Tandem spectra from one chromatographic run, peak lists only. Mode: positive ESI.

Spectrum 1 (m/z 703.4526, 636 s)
133.0878, 65
451.2449, 53
703.4480, 100

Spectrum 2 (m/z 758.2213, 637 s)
73.0464, 12
147.0656, 16
221.0849, 14
281.0506, 100
282.0516, 28
283.0494, 18
295.1021, 18
341.0170, 22
355.0694, 35
356.0711, 14
415.0356, 14
429.0877, 50
430.0903, 19
431.0861, 9
503.1062, 51
504.1087, 36
505.1049, 24
758.2219, 34

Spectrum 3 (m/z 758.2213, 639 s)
73.0466, 83
75.0436, 9
147.0652, 79
207.0317, 35
221.0847, 49
222.0836, 10
266.9989, 10
281.0513, 100
282.0488, 20
283.0484, 19
326.9648, 12
341.0162, 54
342.0183, 15
343.0123, 11
355.0682, 12
415.0386, 12
416.0369, 13
417.0392, 9

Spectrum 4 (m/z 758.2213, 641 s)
147.0648, 19
221.0837, 36
222.0826, 12
281.0513, 100
282.0518, 31
283.0466, 8
341.0158, 33
342.0172, 14
355.0695, 21
371.1029, 7
415.0358, 13
416.0379, 9
429.0887, 42
431.0870, 13
503.1066, 51
504.1070, 33
505.0988, 19
758.2213, 48

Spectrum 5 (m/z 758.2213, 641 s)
73.0463, 100
147.0658, 85
149.0655, 9
207.0316, 32
209.0280, 14
221.0829, 32
266.9989, 10
268.0006, 9
281.0518, 93
282.0523, 28
283.0480, 13
326.9632, 11
341.0169, 71
342.0154, 17
343.0161, 11
355.0700, 17
357.0692, 17
415.0354, 24

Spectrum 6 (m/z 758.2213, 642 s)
73.0460, 20
147.0639, 12
221.0827, 29
281.0522, 100
282.0514, 38
283.0475, 29
326.9617, 19
341.0147, 30
342.0152, 14
355.0691, 34
408.1889, 12
415.0358, 16
429.0888, 30
430.0910, 14
431.0874, 27
503.1093, 80
504.1104, 49
758.2230, 42

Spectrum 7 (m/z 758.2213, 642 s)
73.0471, 43
147.0637, 52
179.1043, 10
207.0317, 13
221.0834, 19
267.0002, 10
267.9958, 12
281.0502, 100
282.0514, 26
283.0489, 10
327.9652, 14
328.9676, 10
341.0172, 53
342.0186, 17
343.0160, 13
355.0682, 31
356.0702, 13
415.0358, 18

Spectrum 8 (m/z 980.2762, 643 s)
75.0427, 45
137.0950, 60
147.0644, 36
206.1153, 67
206.9177, 32
207.0364, 73
208.0345, 58
221.0873, 48
266.9964, 34
267.1371, 34
281.0497, 87
282.0513, 100
283.0453, 61
341.0211, 70
355.0672, 74
357.0632, 50
415.0407, 55
427.0721, 41

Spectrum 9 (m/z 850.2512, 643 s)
73.0465, 34
221.0847, 13
223.0648, 21
224.0616, 10
281.0543, 46
341.0148, 22
355.0684, 99
356.0692, 41
358.0597, 16
371.0989, 100
372.1031, 32
373.1052, 25
390.1120, 12
391.1083, 34
430.0778, 14
445.1246, 18
446.1215, 32
764.4872, 19

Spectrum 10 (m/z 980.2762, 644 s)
221.0864, 54
283.0558, 31
295.1078, 25
296.1002, 22
355.0685, 39
371.1009, 46
415.0281, 60
429.0908, 85
431.0902, 21
444.1357, 22
503.1041, 60
504.1052, 34
652.1607, 21
838.6591, 41
931.6326, 31
947.7706, 27
949.2071, 23
980.2797, 100

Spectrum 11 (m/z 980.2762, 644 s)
73.0456, 53
106.0367, 16
207.0299, 62
221.0841, 91
223.0880, 18
266.9965, 21
281.0496, 100
282.0488, 23
341.0145, 58
343.0200, 17
355.0675, 30
356.0769, 22
397.2307, 23
400.9794, 33
415.0357, 22
429.0918, 54
430.0934, 27
812.5543, 14

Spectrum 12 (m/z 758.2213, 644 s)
184.0681, 32
213.1138, 21
281.0509, 100
327.9601, 31
341.0122, 52
342.0108, 52
355.0736, 42
356.0636, 28
415.0389, 23
416.0399, 38
429.0906, 55
430.0874, 23
503.1125, 37
504.1122, 42
505.1087, 81
668.4871, 37
721.5354, 19
758.2162, 86

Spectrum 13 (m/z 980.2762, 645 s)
221.0825, 100
281.0477, 71
295.0992, 33
341.0220, 19
355.0733, 41
357.0736, 9
358.0597, 13
369.1218, 14
429.0841, 70
430.0836, 43
431.0867, 72
503.1152, 17
504.1085, 44
505.1005, 53
778.5742, 17
897.6257, 9
947.6423, 10
980.2721, 77

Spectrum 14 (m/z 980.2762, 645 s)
73.0458, 100
109.0626, 26
148.0659, 21
207.0329, 64
209.0095, 28
219.1148, 21
221.0841, 62
254.0907, 25
281.0487, 29
296.1021, 39
326.9633, 18
341.0192, 38
342.0147, 21
355.0723, 54
359.0699, 22
429.0849, 47
503.1036, 27
949.6473, 19

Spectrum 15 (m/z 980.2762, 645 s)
221.0850, 22
281.0540, 20
295.1021, 30
341.0139, 33
355.0683, 59
356.0642, 12
372.1280, 11
400.9831, 22
415.0350, 28
429.0861, 55
503.1073, 15
504.1016, 20
505.0994, 16
601.4415, 15
651.1322, 26
745.3174, 43
965.2458, 25
980.2728, 100

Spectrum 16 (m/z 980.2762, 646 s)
73.0474, 67
147.0671, 57
207.0292, 53
221.0831, 47
224.0607, 18
281.0497, 100
282.0555, 21
283.0430, 29
295.1021, 30
341.0216, 28
355.0688, 51
375.2468, 40
415.0345, 33
429.0857, 82
430.0869, 25
431.0809, 43
474.9962, 19
950.5757, 18

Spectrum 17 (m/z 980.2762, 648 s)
213.1288, 33
221.0824, 100
222.0879, 21
281.0508, 68
282.0508, 38
283.0510, 32
295.1025, 61
299.0724, 23
329.2014, 24
355.0666, 96
356.0749, 33
429.0865, 98
430.0916, 31
443.1402, 24
503.1038, 78
505.1020, 68
725.1619, 41
965.2712, 21

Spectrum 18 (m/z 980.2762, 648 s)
80.9498, 23
147.0656, 23
207.0308, 35
221.0828, 38
234.9629, 17
275.1585, 15
281.0526, 100
282.0516, 43
295.1026, 14
341.0153, 57
355.0697, 48
360.1554, 15
415.0334, 13
416.0364, 22
429.0973, 33
468.1955, 15
505.1057, 21
865.6919, 18

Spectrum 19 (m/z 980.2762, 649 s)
73.0464, 59
74.0489, 61
85.0651, 25
147.0638, 52
149.0589, 15
207.0326, 18
221.0848, 46
222.0827, 21
266.9944, 12
268.9937, 21
281.0498, 100
326.9640, 18
327.9662, 16
340.9949, 15
341.0166, 61
355.0734, 23
389.1923, 13
423.3015, 12

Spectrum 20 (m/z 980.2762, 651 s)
147.0667, 22
221.0836, 40
222.0874, 20
223.0622, 45
281.0505, 100
297.0781, 17
341.0174, 19
355.0693, 24
429.0928, 24
430.0860, 33
430.4093, 19
432.0769, 37
503.1055, 100
505.1075, 19
520.3683, 20
963.2482, 22
965.2458, 27
980.2794, 35

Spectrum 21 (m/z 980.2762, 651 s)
73.0457, 16
121.0645, 16
207.0385, 13
221.0861, 25
222.0872, 15
223.0782, 23
248.1353, 14
281.0498, 100
283.0447, 17
295.1017, 21
341.0161, 49
355.0692, 79
365.2041, 20
429.0871, 30
503.1079, 15
505.1087, 23
506.0999, 23
621.5471, 14

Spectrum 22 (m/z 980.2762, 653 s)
73.0470, 88
141.0899, 26
147.0670, 24
157.0979, 38
207.0320, 51
221.0846, 66
266.9971, 56
281.0487, 86
341.0220, 37
355.0696, 100
357.0679, 39
369.1171, 39
417.0345, 27
429.0897, 55
430.0904, 24
431.0938, 23
493.3300, 23
503.1074, 23

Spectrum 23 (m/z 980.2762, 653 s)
73.0459, 100
85.1015, 25
147.0644, 23
148.0645, 13
207.0322, 61
221.0841, 76
225.0577, 16
266.9965, 15
281.0499, 40
282.0514, 40
288.1595, 25
326.9673, 15
341.0168, 39
342.0168, 33
355.0681, 21
400.9805, 17
646.4410, 17
949.6274, 13

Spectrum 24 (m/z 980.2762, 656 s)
281.0541, 22
283.0499, 14
283.2933, 15
284.0447, 13
324.2331, 29
355.0675, 49
400.9904, 24
415.0348, 26
429.0876, 100
430.0866, 43
432.0848, 14
487.3659, 20
503.1160, 30
505.0980, 40
564.0670, 21
623.4199, 26
913.4573, 14
947.6478, 19

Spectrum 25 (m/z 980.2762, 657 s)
73.0462, 100
94.0378, 21
147.0674, 30
149.0719, 19
265.1916, 12
266.9944, 26
281.0513, 30
282.0482, 9
283.0567, 13
287.1646, 12
328.9672, 13
335.2567, 14
341.0164, 25
355.0673, 10
356.0689, 8
395.3940, 7
459.2472, 10
610.3720, 14

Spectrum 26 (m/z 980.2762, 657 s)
207.0301, 31
221.0838, 22
281.0482, 12
296.1013, 24
342.0150, 14
355.0710, 61
371.1794, 14
400.9794, 22
429.0870, 100
430.0919, 12
431.0786, 17
503.1171, 18
504.1080, 46
505.1056, 27
577.1346, 13
860.1296, 12
964.2510, 36
980.2784, 55

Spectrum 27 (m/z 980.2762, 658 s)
147.0652, 88
207.0300, 30
221.0819, 45
232.2164, 17
242.0648, 19
281.0492, 64
282.0481, 66
283.0507, 21
326.9720, 20
341.0180, 100
342.0218, 35
343.0098, 47
355.0673, 79
356.0725, 34
415.0352, 28
430.0918, 16
505.0995, 22
757.4884, 14

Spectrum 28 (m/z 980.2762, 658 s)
73.0459, 21
86.1039, 55
175.0948, 32
208.0364, 38
221.0814, 76
223.0839, 21
281.0503, 60
282.0492, 30
283.0470, 29
296.1017, 38
341.0135, 43
355.0693, 100
357.0637, 55
415.0349, 19
430.0846, 18
499.1422, 16
503.1018, 23
543.3356, 35

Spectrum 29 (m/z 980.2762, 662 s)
221.0900, 28
281.0474, 28
295.0997, 68
297.1014, 36
315.2761, 26
326.9608, 24
341.0248, 23
355.0690, 89
356.0734, 44
415.0345, 14
417.0281, 16
429.0844, 49
503.1049, 100
504.1006, 30
505.1001, 33
902.8178, 16
923.6206, 14
980.2739, 62

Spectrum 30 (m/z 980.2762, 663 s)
73.0459, 29
74.0446, 46
145.0639, 29
147.0655, 66
187.0734, 58
221.0829, 100
266.9977, 41
281.0526, 48
282.0534, 80
295.0727, 36
339.2857, 47
341.0142, 48
355.0731, 68
415.0292, 53
430.0874, 70
548.2241, 54
937.6050, 29
944.6399, 42

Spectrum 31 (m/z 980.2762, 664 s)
221.0838, 33
281.0490, 68
284.0507, 14
295.1023, 52
335.2260, 25
339.1898, 12
355.0702, 100
415.0415, 8
429.0881, 64
430.0992, 5
465.2371, 13
503.1096, 12
504.1082, 79
536.9666, 18
579.1117, 9
729.5505, 27
945.6237, 10
966.6819, 17

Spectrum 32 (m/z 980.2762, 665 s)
73.0462, 51
92.0622, 19
221.0817, 100
223.0806, 19
266.9988, 20
267.9977, 23
281.0510, 64
328.9676, 14
331.2202, 16
342.0166, 18
342.9875, 29
344.0105, 15
355.0686, 83
429.0848, 29
430.0934, 26
654.5056, 14
730.3925, 18
821.5524, 29

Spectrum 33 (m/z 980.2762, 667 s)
71.0121, 78
129.0675, 95
173.0968, 41
259.2395, 78
282.0478, 49
355.0665, 64
357.0625, 91
364.2269, 29
429.0879, 100
431.0834, 35
503.1037, 60
504.1078, 86
506.1053, 37
511.2812, 62
921.7120, 38
944.6386, 39
945.5895, 37
945.6652, 49

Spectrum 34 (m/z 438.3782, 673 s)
59.0490, 10
89.0585, 100
117.0590, 64
249.8105, 12

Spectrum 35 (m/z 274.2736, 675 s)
85.1002, 20
274.2715, 100

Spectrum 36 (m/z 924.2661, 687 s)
73.0457, 47
81.0310, 11
107.0860, 20
169.0961, 15
207.0326, 13
223.0611, 33
266.9970, 13
281.0493, 18
281.2547, 13
283.2577, 13
341.0181, 39
355.0688, 100
356.0691, 44
371.0992, 15
372.0968, 11
537.2180, 14
577.5075, 15
875.6076, 18

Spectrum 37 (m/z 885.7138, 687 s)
311.2559, 21
319.1961, 33
320.1032, 15
352.1465, 92
429.0852, 80
504.3326, 29
506.3497, 48
524.4777, 33
592.5690, 12
607.3628, 91
629.4893, 28
633.5445, 39
670.5633, 49
794.5303, 61
840.5832, 14
851.6393, 24
885.7132, 100

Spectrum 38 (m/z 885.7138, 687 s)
262.2536, 23
292.1971, 100
307.2047, 38
429.0896, 23
479.3128, 26
531.3384, 12
609.6420, 10
617.3798, 33
669.4717, 78
748.5447, 14
751.3839, 47
781.3833, 12
885.7069, 54

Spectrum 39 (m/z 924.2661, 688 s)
281.0494, 30
282.0515, 20
294.1748, 31
297.0787, 26
355.0681, 39
356.0692, 69
371.1006, 100
373.0979, 95
429.0880, 76
430.0849, 45
431.0849, 40
446.1228, 94
447.1139, 40
503.1053, 33
519.1304, 37
520.1450, 28
614.4346, 29
636.4173, 19

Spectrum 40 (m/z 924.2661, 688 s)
73.0462, 37
74.0470, 20
156.1074, 18
204.0990, 26
221.0837, 21
223.0625, 32
266.9980, 70
281.0507, 81
283.2611, 22
341.0160, 86
342.0202, 28
351.2291, 24
355.0686, 100
356.0742, 40
357.0692, 24
371.0984, 22
429.0881, 24
445.1181, 31

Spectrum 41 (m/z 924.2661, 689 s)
59.0387, 34
73.0459, 45
74.0507, 34
223.0626, 18
266.9926, 20
269.1475, 17
281.0537, 40
282.0512, 28
341.0174, 64
342.0170, 24
355.0706, 100
356.0706, 30
371.0991, 19
373.0998, 45
429.0945, 20
430.0860, 24
503.4153, 19
682.5049, 24

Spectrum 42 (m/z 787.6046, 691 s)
70.0479, 22
126.0911, 20
329.2298, 3
495.2449, 6
530.2698, 4
743.9218, 3
787.6058, 100

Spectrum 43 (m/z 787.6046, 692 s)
81.0705, 26
195.0660, 4
198.0688, 27
251.2355, 9
295.0732, 13
450.3652, 2
505.2506, 6
729.5095, 4
742.4819, 8
753.5540, 5
769.4421, 3
787.6054, 100

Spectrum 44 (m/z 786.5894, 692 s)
60.0791, 42
71.0481, 87
81.0682, 11
87.0433, 100
95.0481, 21
226.1659, 13
250.1127, 14
323.1070, 27
535.2849, 31
577.3777, 38
596.4667, 20
651.3779, 19
699.5292, 13

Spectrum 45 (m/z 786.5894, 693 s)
71.0845, 100
139.1128, 36
482.2546, 52
487.3193, 8
489.0545, 35
679.4995, 16
707.5048, 20
733.1970, 5

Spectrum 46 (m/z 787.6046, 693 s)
259.0919, 25
283.2421, 7
383.3196, 2
439.3440, 4
491.3630, 3
586.1829, 4
591.3598, 3
725.5279, 21
787.6032, 100

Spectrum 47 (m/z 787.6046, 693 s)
99.0412, 20
131.0849, 20
159.1170, 14
595.9324, 5
660.4843, 9
771.5567, 20
785.5957, 12
787.6022, 100

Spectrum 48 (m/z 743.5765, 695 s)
164.1552, 13
194.0831, 20
230.1920, 3
312.2548, 17
381.2814, 10
743.5731, 100

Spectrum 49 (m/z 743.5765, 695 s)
175.0948, 24
205.1572, 77
221.1555, 33
501.4203, 17
624.5062, 18
743.5836, 100

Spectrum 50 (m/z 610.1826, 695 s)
111.0418, 14
147.0668, 19
207.0323, 6
221.0838, 39
222.0786, 23
281.0486, 63
283.0505, 23
297.0804, 18
355.0710, 100
356.0702, 99
357.0657, 32
358.0659, 7
399.0038, 9
400.9817, 11
415.0276, 17
489.0413, 5
579.1125, 4
610.1876, 7

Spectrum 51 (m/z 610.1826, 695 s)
71.0866, 13
73.0467, 100
89.0606, 18
147.0644, 28
148.0633, 15
207.0328, 13
208.0292, 13
221.0834, 73
222.0815, 12
266.9992, 87
268.0029, 15
268.9966, 13
281.0518, 22
282.0480, 29
355.0708, 13
357.0700, 19
401.9887, 11
402.9836, 20

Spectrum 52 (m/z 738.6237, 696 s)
89.0588, 100
175.1001, 10
178.1129, 35
188.1600, 11
283.1743, 49
284.1740, 13
339.2827, 18
423.3018, 36
469.3123, 4
525.4809, 5
592.5012, 8
681.4418, 11
686.4643, 4
704.6227, 8
721.5847, 27
722.5908, 12
725.5279, 10

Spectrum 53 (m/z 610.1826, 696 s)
73.0463, 10
147.0649, 13
207.0289, 3
221.0845, 17
267.0002, 6
267.9968, 5
281.0478, 17
282.0477, 5
283.0436, 5
343.0210, 4
355.0701, 100
356.0691, 24
357.0735, 12
372.0912, 4
400.9836, 6
415.0347, 6
490.0546, 13
577.1287, 5

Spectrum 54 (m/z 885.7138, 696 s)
317.2062, 10
333.2050, 7
335.2303, 6
360.2329, 13
431.3612, 2
435.3186, 8
769.5615, 9
842.6287, 13
853.7202, 5
853.7506, 1
885.7154, 100

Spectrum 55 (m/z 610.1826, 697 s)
147.0645, 27
221.0828, 51
223.0761, 7
281.0493, 11
283.0429, 16
326.9599, 7
355.0684, 88
356.0691, 88
357.0661, 100
359.0729, 33
371.0992, 14
400.9859, 8
415.8250, 8
490.0540, 8
577.1293, 7
578.1187, 12
579.1122, 11
610.1821, 23

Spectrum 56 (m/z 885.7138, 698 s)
335.2191, 9
384.2475, 6
421.3305, 3
453.4179, 4
586.5245, 12
603.4653, 8
605.4023, 3
852.7650, 6
885.7139, 100

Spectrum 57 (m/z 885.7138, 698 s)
87.0441, 8
184.0958, 16
216.1064, 8
247.2440, 6
289.2108, 12
323.2943, 7
331.0932, 7
335.2216, 15
379.2075, 15
383.3193, 9
391.2812, 11
629.4664, 6
651.4421, 9
751.3893, 14
759.6044, 5
844.6165, 9
867.5834, 24
885.7172, 100

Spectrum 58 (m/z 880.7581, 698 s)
69.0430, 48
163.1090, 25
237.2150, 56
295.2246, 17
312.2377, 53
497.3815, 12
551.4944, 37
552.5054, 13
589.4783, 100
590.4897, 2
591.4781, 12
607.4916, 25
627.9772, 11
635.5663, 8
812.5880, 38
839.6069, 11
880.7617, 15

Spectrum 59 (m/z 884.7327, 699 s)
95.0473, 37
205.1576, 100
249.1799, 82
283.2097, 32
311.2925, 59
551.5178, 7
615.4494, 32
730.5906, 32
839.6657, 19

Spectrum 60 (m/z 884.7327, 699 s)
81.0716, 22
125.0980, 13
154.0798, 19
247.1703, 12
289.2162, 26
335.2202, 100
535.4420, 24
589.5097, 19
617.2405, 6
629.4713, 36
630.4730, 33
632.4327, 6
647.4394, 12
649.6249, 7
658.5198, 13
745.5244, 5
819.5186, 18
849.6238, 18

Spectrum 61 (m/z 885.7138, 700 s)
171.1127, 6
249.1903, 4
265.0646, 9
295.0966, 10
335.2193, 16
462.3332, 6
516.3347, 6
523.3962, 8
523.5071, 24
558.3609, 5
585.3674, 18
587.4025, 9
596.4776, 9
616.4321, 5
688.4338, 5
837.6129, 12
870.6682, 5
885.7109, 100

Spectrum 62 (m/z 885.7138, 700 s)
69.0680, 8
89.0594, 20
120.0867, 15
133.0975, 6
157.0848, 7
160.1215, 6
175.1128, 13
204.1442, 12
322.2454, 8
335.2236, 4
452.3204, 4
629.4721, 15
630.4794, 8
633.3492, 10
659.5292, 5
751.3813, 10
854.5880, 8
885.7109, 100

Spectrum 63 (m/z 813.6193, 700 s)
227.1285, 7
432.2063, 8
697.7279, 2
813.6203, 100

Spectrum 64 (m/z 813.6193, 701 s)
121.0997, 5
159.0636, 12
249.1903, 2
482.3076, 2
509.2940, 5
533.2608, 1
552.4975, 1
561.2937, 2
609.5143, 5
615.4858, 12
655.4525, 10
667.5579, 4
778.6172, 2
787.2621, 1
813.6181, 100

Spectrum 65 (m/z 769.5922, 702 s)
261.2199, 28
287.2368, 10
433.4509, 2
491.3864, 11
568.4583, 8
769.5886, 100

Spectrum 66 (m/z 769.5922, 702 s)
71.0844, 13
385.1447, 24
621.4620, 14
753.7312, 2
769.5956, 100

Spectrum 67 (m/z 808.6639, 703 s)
74.0673, 33
89.0574, 100
95.0853, 58
125.0951, 19
133.0856, 67
501.2964, 3
521.4540, 39
549.5249, 45
742.2752, 14
791.6411, 35
792.6345, 14
808.6646, 19

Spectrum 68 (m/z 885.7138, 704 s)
74.0662, 6
325.1089, 5
335.2153, 8
339.1809, 12
403.4424, 2
629.4769, 6
752.3333, 1
758.5416, 3
858.7026, 3
883.4601, 5
885.7164, 100

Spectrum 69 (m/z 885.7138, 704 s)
100.0387, 8
165.1605, 6
167.1409, 25
263.0871, 9
333.2439, 18
335.2169, 31
336.2188, 27
337.2137, 10
567.3971, 7
617.5096, 10
621.4968, 7
623.3232, 8
629.4765, 27
630.4781, 33
795.5531, 14
811.5492, 7
842.5708, 10
885.7116, 100

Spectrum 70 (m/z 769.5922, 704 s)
60.0523, 16
135.0796, 40
323.1813, 14
369.3464, 22
471.3858, 18
499.5704, 12
621.3148, 8
686.5838, 26
741.6015, 5
741.6411, 11
769.5950, 100

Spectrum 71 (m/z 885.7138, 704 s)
335.2202, 4
336.8802, 2
523.4611, 7
537.5405, 2
601.5099, 13
713.4929, 1
841.4485, 2
857.5743, 8
867.7279, 2
869.7048, 4
885.7130, 100

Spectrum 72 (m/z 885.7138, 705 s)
139.0793, 2
155.1397, 7
171.1025, 16
200.1019, 2
247.1281, 16
253.2110, 9
311.2560, 6
316.1234, 6
335.2188, 37
336.2178, 13
358.2106, 2
625.6553, 1
629.4836, 2
631.5013, 3
659.4424, 15
828.6749, 5
829.6160, 2
885.7147, 100

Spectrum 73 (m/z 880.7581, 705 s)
109.1019, 55
277.2113, 43
311.2380, 24
313.2750, 38
351.2538, 32
477.3904, 72
478.4005, 21
480.3783, 71
537.4879, 42
551.5013, 39
552.5065, 77
590.4805, 51
607.4910, 100
629.4673, 21
708.5363, 42
737.6156, 21
843.5262, 19
880.7554, 18

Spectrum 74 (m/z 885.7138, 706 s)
121.0999, 11
181.1026, 1
355.2458, 11
362.1547, 6
365.1868, 9
437.3064, 2
497.2356, 11
624.5126, 6
671.5059, 4
751.3836, 2
787.5845, 8
839.9774, 4
841.6902, 4
867.6259, 5
885.7135, 100

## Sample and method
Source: Tunicata
Acquired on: 6545 Q-TOF LC/MS
Preparation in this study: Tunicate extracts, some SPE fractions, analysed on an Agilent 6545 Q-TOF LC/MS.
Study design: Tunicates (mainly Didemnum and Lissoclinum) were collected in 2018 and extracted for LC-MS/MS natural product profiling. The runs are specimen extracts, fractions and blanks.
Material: tunicate
Method: Agilent 6545 Q-TOF LC/MS
Dataset: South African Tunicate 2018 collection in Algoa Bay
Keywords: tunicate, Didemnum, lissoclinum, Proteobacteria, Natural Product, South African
